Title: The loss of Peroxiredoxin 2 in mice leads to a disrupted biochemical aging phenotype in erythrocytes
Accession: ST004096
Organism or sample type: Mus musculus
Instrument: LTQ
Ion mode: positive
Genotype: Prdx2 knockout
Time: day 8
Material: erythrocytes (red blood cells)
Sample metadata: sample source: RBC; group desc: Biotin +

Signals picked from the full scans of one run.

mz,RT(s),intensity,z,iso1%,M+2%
857.5,305,1.6e4,-,-,-
688.6,305,1.4e4,-,-,-
741.6,305,1.0e4,-,-,-
831.3,306,6.6e4,1,30,-
854.8,306,4.9e4,-,-,-
460.2,306,4.7e4,-,-,-
854.0,306,4.5e4,-,-,-
563.5,306,4.0e4,1,38,-
850.2,306,3.9e4,-,-,-
830.6,306,3.8e4,-,-,-
558.3,306,3.0e4,-,-,-
647.5,306,1.9e4,-,-,-
518.3,306,1.9e4,-,-,-
497.7,306,1.8e4,-,-,-
525.1,306,1.8e4,-,-,-
523.9,306,1.7e4,-,-,-
527.4,306,1.5e4,-,-,-
515.3,306,1.5e4,-,-,-
502.1,306,1.4e4,-,-,-
759.9,306,1.4e4,-,-,-
905.2,306,1.2e4,1,82,-
825.6,306,6.9e4,-,-,-
453.4,306,6.8e4,-,-,-
824.6,306,5.7e4,-,-,-
372.4,306,4.1e4,-,-,-
784.5,306,4.0e4,-,-,-
827.9,306,4.0e4,-,-,-
810.1,306,3.9e4,-,-,-
586.1,306,3.6e4,-,-,-
528.3,306,3.3e4,1,48,-
805.2,306,2.9e4,-,-,-
652.7,306,2.7e4,-,-,-
840.8,306,2.6e4,-,-,-
839.8,306,2.5e4,-,-,-
773.5,306,2.2e4,-,-,-
523.4,306,2.1e4,-,-,-
516.1,306,2.1e4,-,-,-
490.3,306,1.7e4,-,-,-
849.1,306,1.7e4,-,-,-
713.3,306,1.3e4,-,-,-
